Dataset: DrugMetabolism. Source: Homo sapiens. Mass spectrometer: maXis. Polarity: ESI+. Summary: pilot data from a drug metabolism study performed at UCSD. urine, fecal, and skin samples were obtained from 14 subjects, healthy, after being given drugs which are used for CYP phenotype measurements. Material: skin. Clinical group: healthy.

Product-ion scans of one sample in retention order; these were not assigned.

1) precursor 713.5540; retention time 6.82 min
87.0373 43
99.0765 48
115.0709 58
115.1091 40
117.0839 64
157.1187 47
166.1297 70
175.1326 70
233.1800 70
263.1959 41
291.2222 60
356.8813 38
621.4246 67
710.4664 49
710.7967 81
711.4799 70
711.5601 67
713.5546 999

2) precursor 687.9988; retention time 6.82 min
87.0394 146
99.0764 184
108.0823 594
115.0715 283
117.0881 999
137.1046 566
157.1225 189
159.1360 167
166.1265 262
173.1514 210
175.1322 756
214.1560 221
215.1492 248
233.1770 457
234.1782 140
273.1852 139
291.2210 150
447.2984 150

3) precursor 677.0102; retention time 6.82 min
115.1092 35
117.0861 59
173.1537 100
175.1317 91
197.2264 30
221.0827 31
239.1499 22
251.1581 46
271.8587 27
299.2764 29
307.2715 37
313.3107 24
337.1063 457
338.1020 59
365.1354 999
366.1335 98
407.3652 29
675.4944 26

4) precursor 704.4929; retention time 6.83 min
99.0755 98
115.0721 146
117.0857 170
137.1035 257
155.0784 99
166.1271 94
175.1315 172
227.2013 135
233.1748 173
273.1856 103
283.2630 311
365.1332 999
366.1347 141
380.2484 157
467.3098 206
679.4538 110
701.5496 182
704.5013 98

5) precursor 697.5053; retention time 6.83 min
99.0764 539
117.0874 719
186.1229 704
233.1750 470
247.8298 759
306.2068 575
313.1991 519
342.2215 385
380.2427 924
389.2582 624
400.2594 395
409.2701 575
438.2907 629
438.7898 559
467.3096 999
467.8161 544
496.3358 420
621.4208 435

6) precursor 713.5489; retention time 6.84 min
99.0771 107
108.0801 53
115.0730 60
117.0867 160
175.1322 124
186.1205 52
204.1533 52
224.1668 59
233.1740 68
710.1310 93
710.4567 107
710.5055 59
710.6092 57
711.1303 67
711.4615 60
711.5778 140
711.8031 79
713.5544 999

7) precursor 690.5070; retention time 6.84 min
99.0774 244
101.0918 222
108.0825 826
115.0718 387
117.0874 999
137.1051 508
157.1179 272
166.1276 600
175.1324 485
195.1474 281
206.1388 212
214.1572 219
227.2007 321
233.1728 454
273.1866 231
389.2530 339
447.2949 279
505.3367 245

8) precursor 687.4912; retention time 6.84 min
81.0265 96
87.0398 218
99.0774 293
101.0952 97
108.0827 575
115.0715 370
117.0871 999
137.1040 333
157.1214 191
166.1252 256
175.1316 871
176.1356 95
195.1490 122
215.1474 107
224.1693 97
233.1741 621
291.2122 183
563.3718 103

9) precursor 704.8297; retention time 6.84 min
115.0693 102
117.0906 287
175.0947 104
175.1298 333
215.1441 126
227.2001 322
233.1712 163
247.8283 132
273.1875 99
283.2614 298
331.2250 102
365.1356 999
366.1414 245
447.2932 88
467.3160 174
467.8004 90
701.5430 218
702.5566 159

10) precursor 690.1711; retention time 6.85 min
99.0777 326
108.0835 627
115.0733 579
117.0885 783
137.1057 693
157.1196 568
166.1249 471
175.1310 999
195.1494 426
195.8006 332
206.1350 281
215.1509 531
231.1946 309
233.1742 919
317.8928 360
447.2958 440
505.3324 539
621.4202 355

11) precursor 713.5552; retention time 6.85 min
101.0938 54
108.0829 56
117.0874 101
157.1206 79
173.1558 55
175.1323 145
186.1241 59
195.1436 121
204.1526 64
215.1440 73
291.2201 99
561.3458 58
710.4699 74
710.7934 55
711.1570 78
711.4759 77
711.5681 186
713.5557 999

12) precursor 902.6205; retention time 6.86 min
99.0826 84
117.0869 67
157.1214 46
195.1410 41
255.1533 38
271.1511 42
352.2574 39
447.2975 56
505.3473 38
679.4563 56
881.0135 45
899.6208 136
899.6792 77
900.1366 203
900.6411 138
900.7225 56
901.0037 39
902.6211 999

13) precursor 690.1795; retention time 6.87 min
81.0269 263
99.0753 314
108.0826 999
115.0721 420
117.0884 658
137.1048 594
157.1175 350
166.1254 599
175.1307 807
186.1239 301
195.1463 443
215.1468 512
227.1999 360
233.1751 662
291.2131 428
389.2439 245
447.2973 396
563.3750 299

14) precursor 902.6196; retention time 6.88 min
157.1005 38
235.1603 41
244.1713 45
293.2728 38
302.7140 42
331.2372 42
331.7355 38
505.3255 69
563.3754 39
621.4010 37
679.4447 39
735.4791 39
737.5042 47
842.5822 37
899.6024 46
900.1620 109
900.6527 194
902.6230 999

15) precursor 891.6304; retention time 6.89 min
99.0761 355
101.0913 419
117.0875 749
175.1303 950
186.1251 429
215.1438 542
233.1741 679
243.1593 484
244.1604 574
273.1873 669
302.2082 663
389.2621 351
447.3095 724
795.5474 351
887.5945 422
888.1006 999
888.6053 719
889.1118 349

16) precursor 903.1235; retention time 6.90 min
117.0868 32
175.1294 48
233.1773 70
302.2119 28
447.3020 29
505.3382 42
505.8473 29
679.4577 45
853.5891 51
892.1657 42
899.6240 49
899.9240 35
900.1443 163
900.5936 52
900.6510 112
901.1455 103
901.6143 313
903.1203 999

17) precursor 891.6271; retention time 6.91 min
117.0873 473
157.1204 593
175.1318 999
215.1445 523
233.1732 409
244.1660 637
273.1905 402
302.2069 488
331.2282 372
389.2491 506
447.3036 404
505.3304 469
679.4603 439
737.4946 357
887.5943 741
888.1047 617
888.6049 444
889.0954 441

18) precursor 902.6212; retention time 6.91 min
99.0780 32
101.0931 34
158.1194 18
159.1378 26
175.1304 41
186.1248 48
215.1468 21
302.2193 19
322.2196 17
389.2534 27
621.4172 38
795.5408 23
796.5444 26
899.1605 32
899.6308 31
900.1443 129
900.6368 113
902.6224 999

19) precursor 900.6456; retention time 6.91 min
117.0867 181
175.1348 170
177.1245 135
185.1145 174
244.1703 135
273.1826 193
371.2369 228
505.3384 189
506.3342 181
563.2964 174
621.4154 281
737.4962 347
796.5813 166
797.5301 143
853.5734 231
892.1504 135
897.4899 147
900.6479 999

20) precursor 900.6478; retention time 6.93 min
157.1184 163
175.1291 202
233.1754 238
244.1694 202
273.1804 169
291.2243 143
331.2314 163
447.2813 153
563.3826 345
621.4211 166
622.4061 163
679.4606 296
737.5125 267
738.5040 244
892.1347 176
895.3328 146
897.6599 156
900.6563 999

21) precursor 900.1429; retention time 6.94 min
115.0707 297
117.0857 602
175.1290 306
215.1432 244
233.1778 141
235.1536 138
255.1566 132
273.1888 182
505.3311 209
535.3834 141
621.4203 253
679.4563 132
737.4976 217
853.5835 147
853.6418 135
897.6467 138
898.1743 176
900.1400 999

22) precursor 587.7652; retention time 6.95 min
87.0404 262
99.0767 196
101.0941 256
108.0828 999
115.0732 190
117.0892 953
118.0910 184
137.1067 452
157.1184 118
166.1275 135
175.1313 676
195.1489 182
233.1748 450
234.1781 152
309.2253 171
411.3616 133
558.0180 277
586.0508 613

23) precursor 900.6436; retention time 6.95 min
99.0765 241
157.0995 216
157.1229 369
175.1285 354
186.1223 231
206.1392 305
215.1413 256
389.2519 354
447.2902 295
505.3418 576
563.3779 546
621.4174 531
679.4623 226
737.4982 320
795.5412 517
853.5811 236
854.5890 221
900.6470 999

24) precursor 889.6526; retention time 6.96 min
99.0760 444
117.0875 936
175.1327 546
186.1244 739
215.1439 769
233.1736 365
244.1662 872
273.1873 999
302.2097 763
389.2516 555
447.2917 639
505.3352 586
563.3743 503
621.4146 499
679.4505 785
737.4994 802
795.5472 717
887.6060 393

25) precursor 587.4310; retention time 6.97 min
87.0379 209
99.0777 257
101.0918 125
108.0830 999
115.0722 268
117.0885 808
137.1033 181
157.1227 222
166.1275 160
173.1191 90
175.1316 861
233.1744 279
309.2281 99
425.3140 161
483.3473 105
484.3446 90
541.3955 99
558.0172 224

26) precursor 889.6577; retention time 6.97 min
117.0886 738
157.1228 390
175.1320 787
186.1240 927
215.1439 948
244.1665 539
264.1816 409
273.1869 999
302.2078 744
331.2261 579
360.2513 401
389.2536 528
447.2909 610
505.3366 401
563.3774 642
621.4188 456
679.4575 508
737.4987 499

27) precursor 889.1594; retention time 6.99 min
101.0930 478
117.0872 791
157.1025 771
175.1309 691
186.1225 993
215.1454 568
233.1759 600
244.1651 829
273.1865 999
302.2070 768
389.2540 475
447.3049 393
505.3359 873
563.3789 911
621.4181 943
679.4562 639
737.5081 559
795.5427 378

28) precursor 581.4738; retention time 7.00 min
85.0977 62
123.0792 67
175.1303 107
179.1815 65
217.1081 67
267.1261 71
285.2895 74
296.2698 65
301.2247 67
341.3397 65
357.1496 62
420.2818 82
425.4156 96
428.2078 62
515.4649 62
558.0114 103
579.5362 80
581.4763 999

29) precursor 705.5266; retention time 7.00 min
87.0386 157
108.0847 122
115.0692 130
115.1071 164
117.0884 583
137.1037 225
166.1262 123
173.1533 142
175.1326 311
195.1480 85
233.1785 255
255.2302 90
261.1371 86
283.2666 95
291.2184 183
349.2511 96
365.1352 999
366.1439 292

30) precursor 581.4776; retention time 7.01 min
99.1111 26
115.9643 27
151.1081 34
171.0191 27
217.1882 31
235.1031 31
254.9602 28
264.2432 27
267.1573 44
281.2459 31
311.2646 30
337.1061 38
355.1138 40
411.3649 63
421.3440 33
558.0206 113
562.5326 30
581.4747 999

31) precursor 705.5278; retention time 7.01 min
115.1079 125
117.0909 366
118.0883 66
137.1043 129
157.1195 105
166.1311 81
173.1179 56
173.1517 66
174.1564 63
175.1313 173
204.1488 59
233.1775 164
271.1628 65
283.2642 108
291.2205 58
365.1367 999
366.1443 155
703.4883 62

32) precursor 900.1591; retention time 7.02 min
115.9591 511
117.0883 613
157.1007 920
175.1283 613
186.1198 647
215.1694 999
505.3481 466
506.3521 454
564.3829 511
615.9456 488
621.4207 829
622.4242 726
679.4545 886
737.5104 488
738.4946 590
795.5724 556
851.5706 500
897.6713 761

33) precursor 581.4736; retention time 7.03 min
89.0463 27
111.1173 30
189.1130 24
193.1608 26
201.1619 31
218.1478 34
251.0305 29
259.1507 34
263.2303 31
276.2072 25
390.3332 30
410.0826 25
411.3665 127
494.0132 43
558.0208 47
579.4991 37
579.5556 31
581.4749 999

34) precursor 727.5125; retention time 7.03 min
97.0939 60
117.0862 120
233.1734 96
309.2832 79
343.0783 77
363.8972 86
439.1985 75
496.2675 92
564.4457 75
607.3832 69
608.3965 83
685.4455 96
725.0196 109
725.4951 559
725.5847 501
725.7217 66
725.8333 156
727.5103 999

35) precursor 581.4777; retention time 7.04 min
147.1101 38
174.0546 38
193.0156 40
214.1291 49
239.0859 45
247.2397 43
282.2336 38
389.0500 48
410.1117 41
411.3649 247
412.3712 63
515.3520 88
545.2931 38
562.5154 85
578.5543 65
579.2917 48
579.4764 85
581.4749 999

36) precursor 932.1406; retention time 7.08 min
99.0788 68
233.1767 59
262.1840 66
300.1950 52
316.6931 48
445.2807 47
621.4271 56
679.4322 47
795.5417 68
796.5502 58
923.9095 55
928.1805 126
929.0837 68
929.1757 247
929.6616 217
930.1688 90
930.6377 326
932.1537 999

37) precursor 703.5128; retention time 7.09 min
88.0798 117
108.0785 134
115.0716 245
117.0889 391
137.1031 161
157.1137 143
166.1266 275
175.1262 336
215.1456 111
231.1536 140
233.1786 237
283.2572 126
309.2771 158
365.1357 999
366.1543 181
425.3106 140
623.4252 120
701.5864 120

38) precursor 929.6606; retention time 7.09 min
89.0531 247
117.0883 504
175.1288 561
233.1700 485
262.2003 247
293.7061 314
299.0609 314
301.7234 466
302.7134 333
317.1427 295
447.2670 333
524.3801 247
563.3727 561
655.3209 238
926.9334 333
928.0368 247
928.1484 400
929.6638 999

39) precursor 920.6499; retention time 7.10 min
101.0911 304
157.1204 458
175.1324 421
186.1183 283
215.1454 344
244.1640 283
331.2286 252
331.7267 292
389.2460 292
447.3084 237
679.4620 317
735.4819 424
795.5322 230
853.5952 249
916.6127 433
917.1177 999
917.6159 538
917.6912 261

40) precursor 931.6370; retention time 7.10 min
117.0882 30
157.1200 45
206.1415 32
215.1396 56
251.1927 33
264.1746 29
298.8920 28
389.7691 38
481.8395 33
640.3971 28
679.4581 60
792.3226 29
804.1903 29
920.6347 28
929.1574 129
929.2339 70
929.6716 145
931.6441 999

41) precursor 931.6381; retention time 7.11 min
175.1333 30
186.1244 44
233.1735 41
258.1569 25
302.1872 27
388.7598 24
487.3135 26
505.3228 36
737.5091 35
795.5722 42
837.5915 25
893.5971 25
911.6146 28
928.2025 34
928.6852 44
929.1672 198
929.6657 162
931.6371 999

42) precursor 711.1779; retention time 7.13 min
99.0772 160
108.0819 579
115.0710 175
117.0893 610
157.1182 249
166.1269 328
175.1290 384
195.1471 282
215.1464 203
233.1716 183
337.1120 221
365.1371 999
366.1336 409
505.3340 252
707.5754 447
708.4920 226
708.5851 524
709.5894 193

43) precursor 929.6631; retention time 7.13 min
99.0761 216
117.0886 381
157.1011 250
185.1124 157
186.1322 224
233.1737 190
264.1802 360
269.9997 157
291.2213 161
360.7524 148
371.0879 199
505.3259 174
563.3865 157
679.4683 182
738.5172 152
795.5502 292
911.6207 313
929.6708 999

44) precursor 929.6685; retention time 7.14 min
117.0893 270
157.1198 242
175.1311 396
215.1445 353
233.1741 262
244.1672 178
356.0710 174
418.3074 218
505.3371 281
561.3699 186
563.3765 285
621.4407 182
679.4675 230
737.5045 293
795.5533 206
853.5804 380
928.1620 254
929.6686 999

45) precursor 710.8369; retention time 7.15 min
81.0261 176
108.0825 257
115.0697 165
117.0881 363
137.1039 329
166.1298 158
175.1337 408
186.1234 149
215.1526 180
224.1695 221
233.1732 309
273.1980 147
365.1341 999
366.1440 239
447.2991 273
505.3311 381
707.5764 431
708.5795 192

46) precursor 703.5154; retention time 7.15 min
99.0764 98
108.0850 229
115.0747 201
117.0889 695
137.1063 198
166.1189 124
175.1317 929
233.1741 373
251.1903 134
291.2202 237
291.7216 85
365.1347 999
367.1435 111
378.2116 98
484.3542 131
554.3974 111
581.4364 98
700.4893 90

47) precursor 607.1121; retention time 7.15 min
99.0773 320
108.0822 771
115.0715 236
117.0888 999
137.1040 698
138.0521 123
166.1220 118
175.1331 619
204.1514 136
224.1606 207
233.1748 396
270.9918 126
349.2680 184
365.1380 110
478.2924 118
542.3986 157
605.4233 202
605.5101 168

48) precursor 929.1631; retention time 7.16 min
81.0270 196
99.0781 225
101.0924 208
175.1325 442
186.1236 200
331.2351 302
332.2262 166
342.4124 187
506.3382 191
621.4141 191
679.4581 242
795.5509 387
836.5820 187
853.5694 196
911.6241 255
926.6885 379
927.1910 247
929.1588 999

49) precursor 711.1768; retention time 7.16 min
108.0823 647
115.0707 210
117.0874 500
137.1028 392
166.1257 376
186.1238 204
195.1463 318
233.1752 413
273.1888 207
365.1344 999
366.1323 302
389.2516 204
447.3031 253
563.3859 234
621.4215 188
707.4941 207
707.5823 447
708.5746 407

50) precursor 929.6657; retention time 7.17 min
99.0753 121
157.0967 109
157.1262 112
175.1309 91
176.1348 114
186.1255 96
244.1635 133
273.1827 124
302.2101 116
389.2496 119
447.2904 136
563.3779 240
679.4640 121
737.5077 82
795.5659 131
853.5858 135
927.1736 102
929.6753 999

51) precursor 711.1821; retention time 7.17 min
99.0742 258
101.0931 221
108.0875 221
117.0899 362
137.1051 587
166.1281 245
175.1290 674
195.1501 184
233.1757 503
244.1687 473
302.2109 342
331.2474 191
365.1376 999
366.1382 436
367.1464 248
621.4222 235
707.5731 510
708.5906 201

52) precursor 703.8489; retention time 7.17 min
105.0321 112
108.0829 253
115.0715 261
117.0861 564
137.1030 188
157.1230 210
166.1297 286
175.1320 575
187.1265 129
195.1442 182
204.1546 138
231.1604 163
233.1751 637
289.2076 112
291.2181 160
365.1371 999
615.4584 115
643.3685 123

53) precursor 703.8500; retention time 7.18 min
99.0790 162
101.0920 128
108.0825 839
115.0739 315
117.0894 999
137.1041 374
157.1181 331
166.1259 240
175.1324 917
195.1483 125
204.1512 196
233.1731 826
234.1759 139
291.2200 390
365.1383 988
367.2757 201
407.2964 176
425.3098 141

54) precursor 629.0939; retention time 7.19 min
117.0786 105
175.1300 144
186.1309 103
203.0936 81
248.1651 93
251.8197 83
273.1830 103
283.2683 98
290.1624 81
305.8614 132
329.1845 154
351.2350 83
467.3117 83
467.8594 78
496.3365 85
563.3683 127
625.5291 78
629.0901 999

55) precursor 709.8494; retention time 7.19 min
99.0754 100
108.0812 161
117.0896 123
137.1038 229
159.1349 97
166.1270 202
175.1289 239
186.1250 131
195.8061 183
215.1468 121
262.1907 101
291.2170 113
365.1364 999
366.1390 97
505.3281 101
563.3754 108
707.4929 123
707.5845 179

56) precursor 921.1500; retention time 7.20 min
99.0758 325
117.0874 696
157.1205 519
175.1308 730
186.1235 999
215.1449 651
233.1732 688
244.1645 571
273.1895 719
302.2096 474
331.2269 659
360.2500 425
447.3094 410
505.3412 460
563.3775 525
621.4200 343
737.4992 479
795.5445 330

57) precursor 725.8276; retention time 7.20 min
101.0920 60
108.0820 108
117.0902 133
175.1396 93
186.1274 76
233.1747 175
291.2194 59
309.2815 72
444.2735 58
467.3087 86
525.3441 64
551.3203 86
607.3872 122
663.4542 207
664.4617 230
665.4514 165
724.1801 56
725.8266 999

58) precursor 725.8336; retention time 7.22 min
87.0443 67
99.0770 69
175.1320 127
186.1241 70
267.1761 96
302.2087 75
438.2894 66
495.2524 80
552.3137 67
663.4541 98
664.4183 80
664.4609 110
679.4588 61
680.4746 67
723.4203 84
723.8213 79
724.1725 66
725.8319 999

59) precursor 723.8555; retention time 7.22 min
101.0972 308
115.0700 331
117.0881 274
173.1210 268
175.1310 354
186.1261 291
319.1635 263
342.2283 428
380.2485 308
390.2524 297
438.2845 285
551.3283 480
607.3897 320
612.9073 274
663.4547 999
664.4590 360
665.4538 297
685.4171 348

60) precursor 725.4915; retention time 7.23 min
87.0386 72
108.0809 84
166.1278 122
204.1461 81
213.1131 78
244.1676 99
273.1841 78
409.7820 77
439.2052 75
445.2775 93
495.2755 87
496.3326 72
551.3247 153
607.3706 132
663.4499 191
664.4656 169
685.4385 102
725.4952 999

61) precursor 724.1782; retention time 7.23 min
108.0808 196
115.0746 187
117.0878 290
159.1380 145
175.1291 202
175.1436 175
233.1769 299
385.2237 184
409.2625 356
495.2695 287
551.3345 365
552.3227 169
607.3974 410
663.4567 999
664.4495 172
665.4598 160
685.4473 202
724.1769 166

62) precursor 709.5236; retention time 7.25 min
99.0747 74
117.0867 175
137.1052 151
166.1269 197
173.1164 99
175.1306 93
195.1472 83
214.1362 69
215.1492 86
224.1698 79
233.1717 98
253.8463 102
365.1368 999
366.1399 236
447.2966 99
505.3307 65
563.3740 97
707.5834 142

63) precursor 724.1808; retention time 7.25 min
87.0382 252
99.0773 306
117.0876 481
175.1286 410
233.1760 526
273.1908 338
305.8789 239
438.2852 261
467.3034 382
496.3070 315
551.3366 292
563.3936 230
607.3951 522
608.4017 266
663.4514 999
664.4653 378
665.4531 239
721.5695 243

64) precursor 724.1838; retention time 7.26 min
83.0783 121
115.0767 146
117.0864 322
157.1004 135
157.1222 168
175.1314 322
233.1721 165
337.1016 185
415.2308 137
467.3091 187
495.2690 163
551.3254 251
607.3880 346
608.3959 132
663.4500 999
664.4605 357
666.0698 154
720.4884 130

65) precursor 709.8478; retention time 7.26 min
99.0767 135
108.0835 380
117.0874 403
157.1192 157
166.1264 223
175.1314 317
195.1472 151
195.8028 93
215.1519 128
233.1789 89
244.1682 155
273.1853 101
365.1356 999
366.1408 191
447.2951 104
563.3687 85
707.4879 106
707.5923 121

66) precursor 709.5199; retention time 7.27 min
81.0266 112
99.0764 218
108.0828 253
115.0729 138
117.0876 492
137.1050 150
166.1263 270
175.1310 283
177.1216 142
186.1216 146
195.1477 168
233.1720 291
244.1704 104
291.2175 111
365.1364 999
366.1402 172
447.2887 171
485.3307 103

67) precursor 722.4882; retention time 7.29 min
101.0910 237
108.0820 547
175.1294 669
186.1227 346
228.8111 336
233.1719 317
244.1683 263
267.1793 426
273.1866 263
380.2386 346
495.2713 230
496.3293 416
525.3547 243
574.8795 250
607.3925 388
608.3964 272
663.4600 999
664.4565 388

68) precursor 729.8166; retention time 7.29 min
115.0702 88
137.1037 145
175.1278 106
177.1252 112
204.1535 137
309.2311 108
415.2681 96
685.4300 82
697.7482 88
725.8288 676
726.1644 999
726.2223 123
726.4993 829
726.5568 118
726.8304 188
727.1827 108
727.4961 133
727.5815 100

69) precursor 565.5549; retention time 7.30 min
87.0427 224
194.9983 265
209.1241 258
234.1742 333
281.2974 326
282.2827 551
283.2802 381
299.3043 557
309.3251 231
310.3092 999
311.3173 197
311.3509 204
327.3366 469
328.3389 231
337.1013 265
562.4755 204
563.3199 238
563.3583 279

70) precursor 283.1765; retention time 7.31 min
133.0827 879
148.9601 313
176.9892 373
210.8817 328
211.9822 313
220.8734 313
230.8570 641
231.8891 388
238.8635 343
243.8831 954
249.0409 373
251.9073 418
261.8971 745
262.9101 343
270.1208 373
278.9905 418
279.9010 999
283.1764 462

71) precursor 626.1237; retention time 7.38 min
99.0783 25
117.0870 46
137.1033 25
225.9255 21
233.1750 25
245.9374 36
247.9305 42
274.9333 25
288.9421 22
292.9369 21
413.9761 21
475.9912 25
478.9930 26
541.0109 57
622.0287 119
623.0314 999
624.0326 120

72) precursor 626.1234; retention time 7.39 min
117.0896 59
137.1095 25
175.1296 53
233.1724 36
245.9359 37
247.9309 38
267.9426 23
289.9421 35
309.9504 24
352.9535 22
456.9875 23
476.9909 21
540.0067 28
541.0142 44
559.0180 28
622.0300 122
623.0321 999
624.0320 189

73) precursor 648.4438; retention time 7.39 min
166.1251 23
175.1394 24
197.1567 28
214.1215 22
233.0725 24
286.8609 23
287.1901 21
307.1502 20
337.1051 999
338.1080 190
452.2013 22
515.3794 35
554.8781 21
563.3549 20
588.0121 20
599.5343 25
603.9128 26
648.4394 447

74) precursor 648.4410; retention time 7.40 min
117.0888 33
204.1547 59
228.8208 26
233.1740 31
286.8830 38
306.2022 31
325.2129 25
328.1774 26
337.1049 999
338.1083 155
348.8864 25
409.2639 35
496.3175 30
610.3530 26
643.9361 28
645.1963 27
645.5735 27
648.4410 694
